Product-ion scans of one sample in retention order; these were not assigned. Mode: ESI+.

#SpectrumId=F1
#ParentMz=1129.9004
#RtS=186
1. 163.074 → 4
2. 201.126 → 4
3. 215.105 → 4
4. 235.171 → 6
5. 245.228 → 5
6. 313.178 → 4
7. 323.273 → 4
8. 331.189 → 7
9. 341.286 → 20
10. 355.261 → 6
11. 359.295 → 100
12. 360.300 → 12
13. 361.303 → 6
14. 735.597 → 4
$$$$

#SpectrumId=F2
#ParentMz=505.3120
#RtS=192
1. 145.099 → 12
2. 169.098 → 9
3. 171.118 → 10
4. 177.091 → 8
5. 279.157 → 22
6. 317.173 → 12
7. 359.219 → 11
8. 385.193 → 12
9. 417.229 → 8
10. 431.237 → 29
11. 459.271 → 100
12. 460.275 → 23
13. 503.301 → 17
14. 505.308 → 28
$$$$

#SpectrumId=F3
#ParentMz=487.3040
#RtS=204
1. 149.094 → 27
2. 155.085 → 29
3. 157.101 → 46
4. 161.059 → 24
5. 169.101 → 44
6. 170.108 → 23
7. 183.116 → 34
8. 185.097 → 27
9. 197.133 → 24
10. 313.179 → 22
11. 413.233 → 40
12. 415.245 → 36
13. 485.284 → 23
14. 487.303 → 100
$$$$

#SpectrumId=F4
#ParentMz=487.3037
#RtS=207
1. 147.117 → 41
2. 157.098 → 41
3. 161.095 → 39
4. 167.085 → 46
5. 171.080 → 39
6. 173.094 → 48
7. 177.090 → 32
8. 183.112 → 49
9. 211.110 → 33
10. 355.264 → 39
11. 413.232 → 32
12. 415.247 → 40
13. 445.255 → 42
14. 487.307 → 100
$$$$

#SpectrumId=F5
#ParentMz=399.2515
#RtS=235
1. 179.107 → 47
2. 233.116 → 43
3. 281.188 → 63
4. 353.209 → 58
5. 399.249 → 100
$$$$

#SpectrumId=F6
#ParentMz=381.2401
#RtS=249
1. 147.079 → 3
2. 169.093 → 2
3. 209.087 → 2
4. 337.181 → 2
5. 339.193 → 24
6. 340.189 → 5
7. 381.241 → 100
$$$$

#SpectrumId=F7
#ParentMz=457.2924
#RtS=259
1. 145.099 → 100
2. 149.096 → 58
3. 155.069 → 48
4. 157.101 → 85
5. 159.078 → 48
6. 159.118 → 54
7. 161.097 → 50
8. 169.100 → 50
9. 171.114 → 68
10. 181.099 → 61
11. 185.133 → 50
12. 201.163 → 55
13. 259.134 → 93
14. 455.272 → 57
$$$$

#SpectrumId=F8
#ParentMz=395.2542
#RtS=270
1. 145.064 → 10
2. 145.099 → 12
3. 147.115 → 9
4. 149.094 → 7
5. 155.084 → 10
6. 157.097 → 7
7. 159.077 → 8
8. 159.115 → 8
9. 169.100 → 13
10. 171.118 → 13
11. 175.112 → 7
12. 183.115 → 7
13. 207.113 → 8
14. 395.256 → 100
$$$$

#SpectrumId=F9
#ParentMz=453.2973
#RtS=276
1. 147.077 → 7
2. 159.083 → 9
3. 169.103 → 7
4. 177.091 → 10
5. 187.073 → 7
6. 285.111 → 8
7. 327.155 → 10
8. 328.155 → 7
9. 337.177 → 17
10. 381.237 → 15
11. 411.250 → 24
12. 412.256 → 20
13. 451.340 → 59
14. 453.298 → 100
$$$$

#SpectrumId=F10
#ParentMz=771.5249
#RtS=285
1. 145.099 → 1
2. 213.161 → 3
3. 215.179 → 2
4. 241.194 → 2
5. 245.152 → 3
6. 261.185 → 3
7. 299.200 → 2
8. 319.241 → 3
9. 337.254 → 4
10. 355.263 → 100
11. 356.266 → 26
12. 357.270 → 3
13. 373.274 → 25
14. 374.279 → 6
$$$$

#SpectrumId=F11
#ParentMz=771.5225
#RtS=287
1. 145.099 → 2
2. 159.116 → 2
3. 213.163 → 4
4. 227.176 → 2
5. 241.196 → 2
6. 245.152 → 4
7. 247.168 → 2
8. 319.241 → 2
9. 337.252 → 4
10. 355.263 → 100
11. 356.266 → 27
12. 357.270 → 4
13. 373.273 → 27
14. 374.275 → 6
$$$$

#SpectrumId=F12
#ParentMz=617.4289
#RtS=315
1. 145.101 → 52
2. 147.116 → 50
3. 149.097 → 53
4. 155.084 → 46
5. 157.099 → 57
6. 159.115 → 49
7. 175.110 → 50
8. 199.110 → 54
9. 205.084 → 85
10. 313.178 → 50
11. 315.196 → 48
12. 540.005 → 49
13. 545.325 → 100
14. 615.427 → 79
$$$$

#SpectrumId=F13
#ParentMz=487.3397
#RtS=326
1. 157.100 → 5
2. 159.081 → 5
3. 161.093 → 11
4. 184.169 → 23
5. 185.172 → 6
6. 187.112 → 5
7. 191.106 → 5
8. 219.098 → 27
9. 415.248 → 10
10. 445.294 → 6
11. 446.296 → 7
12. 484.324 → 5
13. 485.308 → 45
14. 487.340 → 100
$$$$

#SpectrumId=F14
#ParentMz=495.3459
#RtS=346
1. 157.084 → 10
2. 158.155 → 5
3. 163.075 → 7
4. 173.132 → 8
5. 183.062 → 7
6. 193.086 → 7
7. 225.106 → 7
8. 325.215 → 13
9. 451.301 → 8
10. 457.328 → 21
11. 458.331 → 6
12. 492.341 → 7
13. 493.337 → 100
14. 495.350 → 62
$$$$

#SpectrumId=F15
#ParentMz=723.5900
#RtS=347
1. 145.100 → 7
2. 157.098 → 6
3. 159.117 → 9
4. 169.099 → 7
5. 171.115 → 7
6. 197.130 → 6
7. 361.325 → 8
8. 365.303 → 100
9. 366.304 → 20
10. 381.276 → 96
11. 382.280 → 35
12. 383.285 → 7
13. 443.204 → 10
14. 721.383 → 5
$$$$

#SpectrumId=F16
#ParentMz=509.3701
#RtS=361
1. 165.089 → 100
2. 169.099 → 38
3. 435.311 → 38
4. 506.395 → 35
5. 507.357 → 74
$$$$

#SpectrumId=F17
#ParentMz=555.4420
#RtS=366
1. 145.101 → 6
2. 159.117 → 5
3. 240.232 → 100
4. 241.235 → 20
5. 253.263 → 8
6. 254.247 → 16
7. 271.274 → 51
8. 272.277 → 10
9. 301.216 → 12
10. 342.279 → 12
11. 356.295 → 47
12. 357.298 → 12
13. 373.322 → 16
14. 553.382 → 8
$$$$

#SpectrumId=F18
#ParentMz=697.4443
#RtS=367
1. 145.099 → 8
2. 157.100 → 7
3. 321.183 → 6
4. 339.195 → 15
5. 353.173 → 8
6. 395.220 → 25
7. 397.238 → 7
8. 411.286 → 6
9. 413.232 → 11
10. 414.234 → 8
11. 655.395 → 7
12. 695.439 → 9
13. 695.478 → 12
14. 697.443 → 100
$$$$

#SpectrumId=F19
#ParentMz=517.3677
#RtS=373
1. 145.099 → 6
2. 161.096 → 6
3. 165.088 → 4
4. 173.094 → 7
5. 173.130 → 8
6. 205.085 → 11
7. 212.201 → 100
8. 213.203 → 23
9. 230.208 → 13
10. 231.214 → 6
11. 263.236 → 6
12. 365.346 → 9
13. 515.368 → 34
14. 517.370 → 22
$$$$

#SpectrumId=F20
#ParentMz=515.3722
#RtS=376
1. 149.130 → 13
2. 163.144 → 5
3. 177.164 → 5
4. 205.083 → 14
5. 205.194 → 12
6. 212.200 → 100
7. 213.203 → 27
8. 219.215 → 5
9. 223.205 → 10
10. 230.214 → 13
11. 237.220 → 5
12. 473.321 → 4
13. 477.440 → 6
14. 515.369 → 42
$$$$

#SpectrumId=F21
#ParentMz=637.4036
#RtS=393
1. 145.101 → 84
2. 157.098 → 78
3. 159.116 → 100
4. 169.101 → 96
5. 175.112 → 73
6. 181.098 → 64
7. 183.114 → 64
8. 185.133 → 83
9. 197.131 → 84
10. 201.166 → 79
11. 299.199 → 90
12. 335.222 → 90
13. 481.326 → 89
14. 635.445 → 87
$$$$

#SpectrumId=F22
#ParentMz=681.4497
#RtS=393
1. 159.114 → 9
2. 169.099 → 7
3. 171.114 → 7
4. 173.132 → 7
5. 185.130 → 7
6. 281.191 → 6
7. 299.201 → 12
8. 337.177 → 13
9. 357.202 → 6
10. 379.224 → 100
11. 380.226 → 24
12. 381.241 → 8
13. 679.478 → 14
14. 681.451 → 61
$$$$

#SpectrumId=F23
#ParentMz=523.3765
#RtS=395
1. 145.103 → 2
2. 147.080 → 2
3. 147.115 → 3
4. 149.129 → 3
5. 165.092 → 8
6. 197.074 → 2
7. 239.161 → 3
8. 247.242 → 4
9. 265.251 → 7
10. 479.377 → 5
11. 521.313 → 4
12. 521.417 → 73
13. 523.375 → 100
$$$$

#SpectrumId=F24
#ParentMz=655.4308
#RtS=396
1. 145.100 → 14
2. 161.094 → 17
3. 171.114 → 14
4. 183.115 → 13
5. 187.109 → 11
6. 297.190 → 18
7. 315.197 → 11
8. 317.137 → 25
9. 353.208 → 43
10. 355.223 → 23
11. 619.428 → 22
12. 653.428 → 11
13. 653.482 → 14
14. 655.434 → 100
$$$$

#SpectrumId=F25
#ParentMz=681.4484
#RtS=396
1. 157.099 → 20
2. 169.099 → 17
3. 171.116 → 18
4. 173.131 → 12
5. 183.113 → 12
6. 185.131 → 18
7. 299.202 → 21
8. 337.178 → 13
9. 339.193 → 12
10. 379.223 → 69
11. 380.229 → 17
12. 381.240 → 26
13. 679.462 → 24
14. 681.453 → 100
$$$$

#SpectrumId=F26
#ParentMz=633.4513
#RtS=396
1. 145.099 → 46
2. 147.079 → 21
3. 147.117 → 19
4. 149.132 → 37
5. 159.078 → 18
6. 183.115 → 32
7. 189.125 → 48
8. 201.124 → 19
9. 213.131 → 19
10. 299.202 → 21
11. 339.190 → 44
12. 593.417 → 26
13. 631.455 → 32
14. 633.455 → 100
$$$$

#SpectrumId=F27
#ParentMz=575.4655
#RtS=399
1. 157.100 → 3
2. 181.102 → 3
3. 321.238 → 45
4. 322.244 → 4
5. 573.406 → 6
6. 573.459 → 4
7. 575.464 → 100
$$$$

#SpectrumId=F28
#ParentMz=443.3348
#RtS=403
1. 156.139 → 5
2. 310.310 → 7
3. 366.373 → 100
4. 367.381 → 26
5. 368.380 → 5
6. 443.334 → 90
$$$$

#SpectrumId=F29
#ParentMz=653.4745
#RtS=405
1. 317.211 → 5
2. 319.259 → 6
3. 337.152 → 5
4. 349.235 → 17
5. 467.306 → 4
6. 487.339 → 7
7. 495.345 → 10
8. 509.359 → 5
9. 527.371 → 9
10. 528.375 → 5
11. 619.433 → 7
12. 635.462 → 6
13. 651.460 → 100
14. 653.476 → 20
$$$$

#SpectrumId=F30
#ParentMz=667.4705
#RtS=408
1. 151.144 → 3
2. 229.115 → 3
3. 277.177 → 3
4. 315.191 → 3
5. 363.250 → 8
6. 610.447 → 3
7. 625.421 → 11
8. 626.427 → 9
9. 664.477 → 8
10. 665.402 → 4
11. 665.479 → 11
12. 667.469 → 100
$$$$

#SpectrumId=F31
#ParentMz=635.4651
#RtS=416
1. 145.100 → 3
2. 156.088 → 3
3. 161.098 → 5
4. 187.147 → 3
5. 197.134 → 3
6. 339.195 → 3
7. 465.348 → 3
8. 593.411 → 3
9. 594.415 → 3
10. 633.456 → 30
11. 635.467 → 100
$$$$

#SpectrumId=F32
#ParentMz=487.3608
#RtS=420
1. 485.349 → 5
2. 487.362 → 100
$$$$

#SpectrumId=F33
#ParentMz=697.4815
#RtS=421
1. 159.116 → 2
2. 169.099 → 2
3. 325.216 → 3
4. 341.209 → 4
5. 377.184 → 2
6. 378.189 → 2
7. 395.257 → 62
8. 396.261 → 18
9. 397.257 → 3
10. 640.448 → 2
11. 694.473 → 2
12. 695.487 → 2
13. 695.519 → 3
14. 697.482 → 100
$$$$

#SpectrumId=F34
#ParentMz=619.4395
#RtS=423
1. 145.103 → 6
2. 171.117 → 5
3. 299.158 → 5
4. 393.977 → 7
5. 540.009 → 14
6. 617.398 → 5
7. 617.470 → 7
8. 619.441 → 100
$$$$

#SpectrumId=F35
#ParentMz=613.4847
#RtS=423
1. 159.116 → 3
2. 171.116 → 3
3. 183.117 → 3
4. 185.133 → 2
5. 187.152 → 2
6. 201.164 → 4
7. 265.194 → 2
8. 283.210 → 3
9. 310.310 → 80
10. 311.312 → 15
11. 312.321 → 3
12. 328.321 → 100
13. 329.324 → 20
14. 611.484 → 11
$$$$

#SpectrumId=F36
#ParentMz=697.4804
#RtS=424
1. 243.144 → 3
2. 281.132 → 3
3. 299.201 → 3
4. 357.241 → 7
5. 395.255 → 69
6. 396.256 → 18
7. 580.438 → 3
8. 623.430 → 3
9. 661.470 → 3
10. 694.509 → 6
11. 695.503 → 4
12. 697.481 → 100
$$$$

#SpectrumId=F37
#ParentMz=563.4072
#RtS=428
1. 145.100 → 37
2. 159.118 → 11
3. 161.093 → 9
4. 163.111 → 51
5. 177.126 → 58
6. 178.128 → 11
7. 187.112 → 11
8. 205.121 → 100
9. 206.126 → 14
10. 219.171 → 10
11. 261.183 → 20
12. 279.195 → 76
13. 280.200 → 13
14. 561.394 → 30
$$$$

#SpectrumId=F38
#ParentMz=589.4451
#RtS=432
1. 169.100 → 3
2. 185.132 → 3
3. 251.122 → 12
4. 282.281 → 6
5. 283.282 → 15
6. 284.286 → 8
7. 300.290 → 9
8. 301.293 → 13
9. 302.297 → 6
10. 475.379 → 11
11. 476.379 → 4
12. 589.439 → 100
$$$$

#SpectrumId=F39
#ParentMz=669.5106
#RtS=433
1. 173.098 → 1
2. 357.203 → 1
3. 667.491 → 2
4. 669.506 → 100
$$$$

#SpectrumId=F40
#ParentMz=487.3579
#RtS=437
1. 366.371 → 4
2. 408.419 → 61
3. 409.427 → 17
4. 487.361 → 100
$$$$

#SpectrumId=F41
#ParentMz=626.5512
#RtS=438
1. 145.101 → 3
2. 156.137 → 3
3. 157.100 → 3
4. 187.147 → 2
5. 198.185 → 3
6. 201.163 → 3
7. 267.210 → 3
8. 285.223 → 5
9. 324.324 → 91
10. 325.327 → 17
11. 342.336 → 100
12. 343.341 → 20
13. 344.336 → 3
14. 623.452 → 4
$$$$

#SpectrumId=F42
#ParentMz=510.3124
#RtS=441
1. 248.165 → 46
2. 249.168 → 9
3. 250.169 → 5
4. 510.313 → 100
$$$$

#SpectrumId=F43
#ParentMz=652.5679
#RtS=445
1. 156.139 → 5
2. 170.153 → 5
3. 184.177 → 3
4. 198.188 → 6
5. 245.225 → 5
6. 254.250 → 4
7. 350.343 → 100
8. 351.346 → 24
9. 649.456 → 15
10. 650.449 → 11
11. 650.489 → 7
$$$$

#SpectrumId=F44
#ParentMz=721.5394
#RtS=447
1. 565.423 → 28
2. 566.424 → 6
3. 579.444 → 18
4. 580.444 → 3
5. 721.539 → 100
$$$$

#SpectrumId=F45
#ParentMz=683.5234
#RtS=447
1. 683.406 → 1
2. 683.524 → 100
$$$$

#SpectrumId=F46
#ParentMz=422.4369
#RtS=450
1. 380.392 → 10
2. 422.435 → 100
$$$$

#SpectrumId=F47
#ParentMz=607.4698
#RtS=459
1. 310.310 → 5
2. 605.428 → 6
3. 607.473 → 100
$$$$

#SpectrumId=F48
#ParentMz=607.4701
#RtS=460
1. 565.431 → 6
2. 605.423 → 21
3. 607.471 → 100
$$$$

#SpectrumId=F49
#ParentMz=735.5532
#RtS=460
1. 565.428 → 15
2. 566.425 → 7
3. 579.445 → 19
4. 580.437 → 6
5. 735.556 → 100
$$$$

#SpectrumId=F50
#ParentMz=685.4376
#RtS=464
1. 685.438 → 100
$$$$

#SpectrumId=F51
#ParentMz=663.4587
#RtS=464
1. 383.146 → 4
2. 384.140 → 3
3. 439.204 → 35
4. 440.208 → 11
5. 495.266 → 100
6. 496.271 → 28
7. 497.273 → 4
8. 551.330 → 63
9. 552.333 → 25
10. 553.337 → 4
11. 607.395 → 36
12. 608.399 → 18
13. 609.406 → 4
14. 663.463 → 31
$$$$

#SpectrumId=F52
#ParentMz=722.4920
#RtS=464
1. 439.204 → 18
2. 495.267 → 83
3. 496.269 → 26
4. 551.329 → 100
5. 552.333 → 39
6. 553.331 → 6
7. 607.393 → 88
8. 608.396 → 34
9. 609.398 → 7
10. 663.456 → 64
11. 664.460 → 34
12. 665.455 → 6
13. 685.438 → 42
14. 686.435 → 9
$$$$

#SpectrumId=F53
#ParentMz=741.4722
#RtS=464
1. 439.205 → 14
2. 440.207 → 7
3. 495.266 → 92
4. 496.271 → 27
5. 497.272 → 4
6. 551.330 → 90
7. 552.333 → 34
8. 553.338 → 8
9. 607.392 → 100
10. 608.396 → 37
11. 609.401 → 9
12. 663.454 → 63
13. 664.459 → 25
14. 665.461 → 8
$$$$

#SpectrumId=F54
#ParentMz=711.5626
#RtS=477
1. 708.500 → 6
2. 711.556 → 100
$$$$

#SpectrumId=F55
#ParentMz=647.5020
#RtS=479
1. 325.216 → 8
2. 345.278 → 12
3. 346.276 → 2
4. 605.454 → 3
5. 645.509 → 18
6. 647.503 → 100
$$$$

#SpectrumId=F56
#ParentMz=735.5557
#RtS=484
1. 395.255 → 21
2. 396.265 → 7
3. 413.234 → 7
4. 433.328 → 5
5. 481.331 → 10
6. 482.337 → 5
7. 523.378 → 12
8. 537.395 → 9
9. 733.575 → 62
10. 735.554 → 100
$$$$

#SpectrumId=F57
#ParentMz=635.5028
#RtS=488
1. 633.457 → 17
2. 635.501 → 100
$$$$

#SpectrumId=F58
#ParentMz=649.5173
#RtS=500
1. 325.214 → 20
2. 326.219 → 6
3. 347.293 → 5
4. 607.465 → 4
5. 649.517 → 100
$$$$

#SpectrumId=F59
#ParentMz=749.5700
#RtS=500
1. 427.252 → 4
2. 447.350 → 6
3. 448.346 → 9
4. 482.331 → 4
5. 495.340 → 7
6. 537.389 → 9
7. 749.571 → 100
$$$$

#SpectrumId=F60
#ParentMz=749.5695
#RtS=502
1. 447.344 → 12
2. 481.328 → 13
3. 495.343 → 6
4. 579.435 → 5
5. 580.444 → 4
6. 593.449 → 4
7. 749.570 → 100
$$$$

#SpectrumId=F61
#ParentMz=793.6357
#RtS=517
1. 455.314 → 62
2. 456.316 → 24
3. 473.324 → 10
4. 791.606 → 9
5. 793.633 → 100
$$$$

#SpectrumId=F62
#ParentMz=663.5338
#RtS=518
1. 325.213 → 14
2. 326.213 → 4
3. 361.309 → 11
4. 663.536 → 100
$$$$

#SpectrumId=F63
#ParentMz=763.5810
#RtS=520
1. 461.362 → 15
2. 495.341 → 7
3. 509.363 → 11
4. 579.445 → 6
5. 580.450 → 5
6. 763.590 → 100
$$$$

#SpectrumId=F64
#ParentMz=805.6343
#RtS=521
1. 805.544 → 3
2. 805.633 → 100
$$$$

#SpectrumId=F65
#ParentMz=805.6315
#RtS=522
1. 803.216 → 3
2. 805.632 → 100
$$$$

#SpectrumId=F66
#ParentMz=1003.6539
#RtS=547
1. 145.095 → 7
2. 147.117 → 8
3. 201.162 → 7
4. 281.191 → 9
5. 299.198 → 13
6. 341.252 → 13
7. 381.240 → 13
8. 665.455 → 27
9. 666.467 → 12
10. 967.682 → 100
11. 968.684 → 56
12. 969.687 → 22
13. 970.704 → 6
14. 1003.665 → 15
$$$$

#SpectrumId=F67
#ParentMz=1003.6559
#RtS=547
1. 201.164 → 8
2. 211.112 → 5
3. 299.199 → 22
4. 341.247 → 13
5. 363.224 → 7
6. 365.238 → 5
7. 381.240 → 6
8. 665.450 → 29
9. 666.461 → 11
10. 967.682 → 100
11. 968.678 → 60
12. 969.690 → 21
13. 970.706 → 7
14. 1003.662 → 13
$$$$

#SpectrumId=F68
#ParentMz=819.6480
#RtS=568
1. 517.424 → 3
2. 565.422 → 25
3. 566.422 → 8
4. 567.428 → 3
5. 607.475 → 3
6. 817.695 → 3
7. 819.649 → 100
$$$$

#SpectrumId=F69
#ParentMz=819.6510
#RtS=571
1. 565.422 → 31
2. 566.425 → 14
3. 567.436 → 2
4. 819.648 → 100
$$$$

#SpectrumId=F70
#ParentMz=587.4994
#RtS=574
1. 305.247 → 5
2. 587.503 → 100
$$$$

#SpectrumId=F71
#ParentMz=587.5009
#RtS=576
1. 305.246 → 6
2. 587.500 → 100
$$$$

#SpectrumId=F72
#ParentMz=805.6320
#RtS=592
1. 325.215 → 7
2. 537.390 → 12
3. 538.398 → 5
4. 593.454 → 11
5. 805.630 → 100
$$$$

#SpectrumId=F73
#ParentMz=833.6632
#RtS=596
1. 565.419 → 7
2. 566.427 → 4
3. 579.439 → 19
4. 580.449 → 5
5. 831.663 → 1
6. 833.663 → 100
$$$$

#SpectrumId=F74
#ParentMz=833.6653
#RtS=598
1. 565.422 → 13
2. 566.429 → 3
3. 567.433 → 1
4. 579.438 → 17
5. 580.444 → 6
6. 581.444 → 1
7. 833.663 → 100
$$$$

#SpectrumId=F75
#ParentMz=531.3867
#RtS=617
1. 530.479 → 5
2. 531.386 → 100
$$$$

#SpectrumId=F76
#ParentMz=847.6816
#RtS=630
1. 579.437 → 28
2. 580.442 → 11
3. 581.435 → 2
4. 847.676 → 100
$$$$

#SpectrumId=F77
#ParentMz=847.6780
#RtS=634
1. 579.441 → 27
2. 580.439 → 9
3. 581.428 → 3
4. 847.680 → 100
$$$$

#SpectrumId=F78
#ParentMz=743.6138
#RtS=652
1. 405.303 → 4
2. 531.438 → 9
3. 559.477 → 6
4. 743.617 → 100
$$$$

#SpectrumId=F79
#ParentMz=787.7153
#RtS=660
1. 181.083 → 2
2. 223.093 → 3
3. 337.158 → 2
4. 651.531 → 2
5. 652.538 → 2
6. 784.662 → 3
7. 787.714 → 100
$$$$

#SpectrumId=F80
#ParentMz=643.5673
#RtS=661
1. 181.081 → 5
2. 197.079 → 5
3. 211.089 → 4
4. 223.104 → 5
5. 269.137 → 5
6. 297.129 → 4
7. 308.297 → 16
8. 309.294 → 6
9. 361.310 → 7
10. 641.488 → 5
11. 641.561 → 5
12. 643.573 → 100
$$$$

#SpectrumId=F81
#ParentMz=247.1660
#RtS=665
1. 148.086 → 100
2. 149.088 → 9
3. 150.088 → 4
4. 165.113 → 37
5. 167.992 → 34
6. 189.111 → 8
$$$$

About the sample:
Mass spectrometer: maXis
Preparation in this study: Chemically synthesized acyl ester mixtures; LC-MS/MS on Bruker maXis HD Q-ToF, Kinetex polar C18 column, water/acetonitrile with 0.1% formic acid gradient, positive mode.
Method: LC-MS/MS, maXis Q-ToF, positive mode
Material: synthetic acyl ester mixture with fatty acid C20:5
Run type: standard
Title: Synthetic mixtures of acyl esters
Keywords: acyl esters, lipid
MassIVE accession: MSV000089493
